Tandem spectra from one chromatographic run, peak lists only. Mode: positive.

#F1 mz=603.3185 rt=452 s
215.139:50 / 241.251:52 / 284.262:75 / 291.223:56 / 347.250:75 / 483.364:112 / 523.420:147 / 525.453:84 / 584.482:65 / 603.314:1000

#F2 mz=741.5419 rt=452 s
133.085:134 / 173.152:70 / 177.108:146 / 283.262:1000 / 284.265:206 / 285.263:75 / 311.291:287 / 405.319:58 / 731.484:86 / 738.470:68

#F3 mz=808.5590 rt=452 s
177.109:440 / 265.162:224 / 311.292:464 / 394.254:232 / 473.891:232 / 551.304:344 / 804.530:232 / 804.599:288 / 805.580:296 / 808.550:1000

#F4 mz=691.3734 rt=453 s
177.108:44 / 283.107:47 / 311.294:47 / 353.228:43 / 422.360:50 / 571.418:203 / 572.422:105 / 591.444:44 / 688.475:44 / 691.370:1000

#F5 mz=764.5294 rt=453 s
284.264:180 / 285.266:99 / 311.293:140 / 507.280:125 / 545.399:108 / 760.568:128 / 761.504:102 / 761.521:102 / 761.541:122 / 764.522:1000

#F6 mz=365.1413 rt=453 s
145.020:786 / 149.130:893 / 241.119:679 / 243.081:750 / 243.105:1000 / 285.269:714 / 288.026:750 / 342.850:750

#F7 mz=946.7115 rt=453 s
159.140:96 / 215.161:71 / 227.193:63 / 273.210:68 / 309.276:99 / 310.275:77 / 447.328:88 / 849.613:66 / 929.692:126 / 946.703:1000

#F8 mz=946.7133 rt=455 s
131.073:64 / 157.121:88 / 273.205:189 / 309.275:99 / 770.307:67 / 849.639:72 / 853.589:109 / 929.697:83 / 930.703:72 / 946.705:1000

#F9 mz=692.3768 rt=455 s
177.111:101 / 239.087:131 / 243.117:99 / 265.101:99 / 571.416:673 / 572.417:164 / 611.471:201 / 689.487:119 / 689.993:153 / 692.368:1000

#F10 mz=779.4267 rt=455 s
283.270:51 / 309.283:64 / 605.491:50 / 659.470:302 / 660.469:159 / 677.487:47 / 678.486:139 / 691.375:69 / 700.526:71 / 779.420:1000

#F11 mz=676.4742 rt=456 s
284.264:274 / 311.288:208 / 337.099:236 / 338.095:184 / 365.132:297 / 424.429:146 / 672.515:123 / 673.435:184 / 674.478:156 / 676.469:1000

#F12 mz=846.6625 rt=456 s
115.112:352 / 173.152:1000 / 231.193:561 / 249.211:247 / 289.236:243 / 347.273:343 / 721.516:264 / 765.527:238 / 829.622:435 / 830.623:226

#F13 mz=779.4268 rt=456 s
237.067:32 / 265.163:31 / 659.472:264 / 660.473:140 / 661.467:34 / 677.477:50 / 678.480:75 / 679.482:32 / 777.331:29 / 779.418:1000

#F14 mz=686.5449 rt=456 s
133.084:100 / 311.291:141 / 571.416:310 / 589.429:762 / 590.430:251 / 611.474:129 / 669.520:147 / 670.512:110 / 680.984:135 / 686.540:1000

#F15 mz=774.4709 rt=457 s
117.091:29 / 142.941:31 / 347.815:30 / 659.473:110 / 672.530:43 / 673.523:32 / 677.480:1000 / 678.485:416 / 679.489:66 / 681.488:38

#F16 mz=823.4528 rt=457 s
309.270:70 / 311.295:61 / 703.497:258 / 704.492:129 / 721.506:67 / 722.509:165 / 723.518:119 / 724.517:49 / 815.816:57 / 823.446:1000

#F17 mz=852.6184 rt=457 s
173.151:22 / 309.272:20 / 505.330:16 / 760.585:94 / 848.657:105 / 849.534:20 / 849.663:75 / 850.528:18 / 850.657:26 / 852.610:1000

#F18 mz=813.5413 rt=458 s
177.114:71 / 203.154:52 / 309.280:99 / 604.375:54 / 709.417:52 / 716.551:1000 / 717.555:465 / 718.556:125 / 721.506:548 / 722.510:184

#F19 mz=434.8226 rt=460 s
115.111:629 / 173.152:807 / 231.191:395 / 339.286:613 / 419.241:798 / 420.242:419 / 423.834:411 / 426.303:1000 / 426.810:847 / 427.303:460

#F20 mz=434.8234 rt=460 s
115.110:434 / 173.151:709 / 185.133:263 / 214.156:570 / 339.285:825 / 419.240:609 / 424.331:291 / 426.304:1000 / 426.813:574 / 427.303:359

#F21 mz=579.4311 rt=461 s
133.087:133 / 215.130:64 / 283.256:80 / 570.905:206 / 571.401:144 / 571.904:122 / 573.386:71 / 573.880:77 / 574.400:89 / 579.426:1000

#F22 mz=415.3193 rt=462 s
115.112:363 / 117.090:633 / 173.152:434 / 175.131:1000 / 233.173:563 / 291.214:518 / 317.301:630 / 334.328:228 / 396.420:354 / 397.260:341

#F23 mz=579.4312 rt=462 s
133.085:145 / 135.001:56 / 173.149:54 / 202.118:56 / 221.135:54 / 570.910:91 / 571.417:124 / 571.903:130 / 576.389:62 / 579.424:1000

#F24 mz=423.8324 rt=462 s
115.108:179 / 117.091:163 / 173.153:214 / 175.131:144 / 185.134:187 / 195.119:307 / 231.192:257 / 289.242:191 / 405.354:1000 / 406.364:210

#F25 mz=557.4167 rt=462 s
223.063:62 / 371.104:67 / 373.100:62 / 548.901:229 / 549.395:277 / 549.898:162 / 551.376:92 / 554.444:71 / 555.464:85 / 557.413:1000

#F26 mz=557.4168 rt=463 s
133.084:80 / 177.109:64 / 548.898:422 / 549.394:191 / 549.897:108 / 551.379:142 / 551.883:118 / 552.386:58 / 554.461:99 / 557.412:1000

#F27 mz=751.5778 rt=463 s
115.111:86 / 117.092:123 / 173.152:112 / 233.172:60 / 406.318:38 / 743.063:41 / 743.574:70 / 749.497:39 / 750.034:48 / 751.570:1000

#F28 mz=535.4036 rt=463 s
133.084:124 / 177.112:71 / 414.760:67 / 526.886:493 / 527.389:351 / 527.886:118 / 528.394:102 / 529.366:142 / 529.864:67 / 535.402:1000

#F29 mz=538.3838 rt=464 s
117.091:242 / 526.884:633 / 527.385:356 / 527.888:216 / 529.364:507 / 529.869:189 / 535.402:788 / 535.900:723 / 536.405:579 / 538.378:1000

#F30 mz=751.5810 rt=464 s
115.109:40 / 117.090:54 / 173.153:226 / 231.195:62 / 233.173:73 / 317.696:38 / 429.289:40 / 525.294:38 / 743.062:47 / 751.572:1000

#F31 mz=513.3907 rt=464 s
133.088:114 / 177.112:97 / 395.231:85 / 503.372:83 / 504.871:553 / 505.374:356 / 505.877:193 / 507.350:208 / 507.852:99 / 513.385:1000

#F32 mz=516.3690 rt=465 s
504.874:789 / 505.375:836 / 505.875:378 / 507.354:567 / 507.856:629 / 508.354:276 / 513.387:941 / 513.886:1000 / 514.377:487 / 516.366:705

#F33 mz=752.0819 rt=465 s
115.112:106 / 117.089:63 / 133.086:56 / 173.152:130 / 197.112:45 / 233.173:70 / 311.292:62 / 743.060:46 / 749.464:48 / 752.075:1000

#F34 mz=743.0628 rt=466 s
133.088:180 / 173.155:459 / 174.161:177 / 231.195:376 / 269.723:188 / 289.235:216 / 298.744:188 / 328.264:177 / 356.779:306 / 743.055:1000

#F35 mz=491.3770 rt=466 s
133.085:120 / 362.218:149 / 373.217:79 / 474.346:94 / 482.860:1000 / 483.361:452 / 483.863:234 / 485.336:238 / 485.841:121 / 491.374:645

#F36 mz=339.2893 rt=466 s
163.076:59 / 184.981:62 / 191.011:49 / 201.878:49 / 217.101:57 / 239.098:62 / 333.157:54 / 336.982:52 / 337.103:1000 / 339.287:812

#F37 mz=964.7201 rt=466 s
133.084:86 / 145.103:50 / 167.923:50 / 190.015:50 / 228.198:63 / 266.170:57 / 313.317:55 / 516.338:53 / 910.477:50 / 964.712:1000

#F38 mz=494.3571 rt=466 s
482.859:1000 / 483.362:609 / 483.859:263 / 485.338:517 / 485.839:385 / 491.330:196 / 491.373:566 / 491.875:850 / 492.373:318 / 494.353:416

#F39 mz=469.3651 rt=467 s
133.085:70 / 232.125:63 / 340.710:81 / 351.201:83 / 460.848:1000 / 461.349:454 / 461.850:106 / 463.325:563 / 463.828:316 / 469.359:330

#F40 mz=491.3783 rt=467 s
109.100:135 / 175.129:155 / 430.831:86 / 439.357:86 / 482.860:1000 / 483.360:359 / 483.860:122 / 485.336:362 / 485.840:132 / 491.374:533

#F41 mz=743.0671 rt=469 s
115.112:326 / 117.090:292 / 173.152:989 / 231.195:657 / 233.174:263 / 269.717:583 / 299.244:428 / 327.762:286 / 347.283:251 / 743.059:1000

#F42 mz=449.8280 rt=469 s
329.185:168 / 329.688:121 / 438.835:308 / 439.338:155 / 439.842:111 / 441.312:1000 / 441.811:221 / 447.351:158 / 447.850:126 / 449.825:342

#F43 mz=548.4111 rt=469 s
133.084:98 / 417.215:94 / 417.284:118 / 449.387:110 / 487.303:102 / 539.892:760 / 540.386:256 / 540.900:154 / 542.373:146 / 548.408:1000

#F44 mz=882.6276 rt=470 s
115.113:231 / 173.153:243 / 231.194:265 / 233.174:134 / 283.267:108 / 289.243:134 / 878.678:142 / 879.672:104 / 880.556:138 / 882.618:1000

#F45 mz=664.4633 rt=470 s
133.084:243 / 155.066:95 / 175.096:91 / 311.293:1000 / 312.295:214 / 485.248:104 / 655.941:114 / 661.354:278 / 662.470:164 / 664.456:763

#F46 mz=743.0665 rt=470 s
115.111:324 / 173.151:645 / 231.193:324 / 233.172:129 / 289.233:261 / 298.739:159 / 311.294:147 / 386.315:123 / 485.244:141 / 743.056:1000

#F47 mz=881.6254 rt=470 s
173.152:140 / 177.109:86 / 283.261:67 / 427.329:62 / 460.318:70 / 728.802:62 / 877.659:430 / 878.679:176 / 879.672:98 / 881.614:1000

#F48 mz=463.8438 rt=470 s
173.153:271 / 214.156:199 / 272.196:129 / 383.311:1000 / 384.312:271 / 452.849:276 / 453.849:146 / 455.326:400 / 455.827:197 / 463.839:361

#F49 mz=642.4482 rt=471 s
133.086:125 / 149.134:74 / 311.293:809 / 312.295:226 / 593.367:86 / 633.932:86 / 634.445:79 / 636.408:81 / 639.949:86 / 642.444:1000

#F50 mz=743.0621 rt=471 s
115.111:227 / 117.090:283 / 133.088:173 / 173.152:346 / 174.158:159 / 175.134:195 / 231.196:235 / 269.715:281 / 472.863:162 / 743.056:1000

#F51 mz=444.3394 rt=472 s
115.110:492 / 117.090:592 / 173.152:718 / 175.131:794 / 231.194:294 / 233.174:1000 / 291.218:469 / 349.258:324 / 361.328:466 / 362.333:282

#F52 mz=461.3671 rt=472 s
173.152:535 / 214.153:324 / 231.193:366 / 361.330:454 / 383.310:773 / 384.318:317 / 452.849:790 / 453.350:407 / 455.329:1000 / 455.829:458

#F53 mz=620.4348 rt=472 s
133.085:81 / 134.092:56 / 311.292:700 / 312.296:256 / 479.238:77 / 611.912:165 / 612.419:110 / 612.912:75 / 617.456:73 / 620.429:1000

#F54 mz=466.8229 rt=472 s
115.110:155 / 173.153:346 / 214.155:362 / 243.175:199 / 301.217:161 / 455.324:468 / 455.828:511 / 456.330:197 / 463.837:251 / 466.818:1000

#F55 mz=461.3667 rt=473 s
115.111:342 / 173.152:412 / 214.154:264 / 231.194:343 / 243.173:231 / 383.311:486 / 452.850:836 / 453.352:355 / 455.326:1000 / 455.828:302

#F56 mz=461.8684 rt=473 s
173.153:663 / 214.155:457 / 231.194:346 / 243.175:473 / 272.195:296 / 383.313:596 / 452.850:904 / 453.351:503 / 455.328:1000 / 455.828:700

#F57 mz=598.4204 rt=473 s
133.086:70 / 177.110:87 / 311.292:1000 / 312.299:106 / 589.907:160 / 590.402:91 / 590.917:113 / 591.402:86 / 592.376:74 / 598.416:822

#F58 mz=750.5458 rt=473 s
173.153:185 / 214.156:70 / 231.195:153 / 233.174:77 / 243.174:63 / 269.718:96 / 298.737:91 / 327.761:60 / 746.593:73 / 750.541:1000

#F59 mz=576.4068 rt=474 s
177.113:87 / 311.294:964 / 312.297:309 / 567.885:190 / 568.388:316 / 570.375:81 / 570.863:123 / 571.378:74 / 573.299:76 / 576.403:1000

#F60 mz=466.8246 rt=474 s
115.110:218 / 173.152:185 / 185.133:165 / 243.173:181 / 455.325:496 / 455.828:386 / 463.842:336 / 464.339:211 / 464.842:165 / 466.819:1000

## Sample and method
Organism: Homo sapiens
Instrument: maXis
Preparation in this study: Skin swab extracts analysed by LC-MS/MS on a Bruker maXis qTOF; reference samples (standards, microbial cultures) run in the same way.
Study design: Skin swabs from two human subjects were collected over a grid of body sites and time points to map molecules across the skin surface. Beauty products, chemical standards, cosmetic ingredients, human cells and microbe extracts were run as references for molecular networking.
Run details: material: skin swab
Study: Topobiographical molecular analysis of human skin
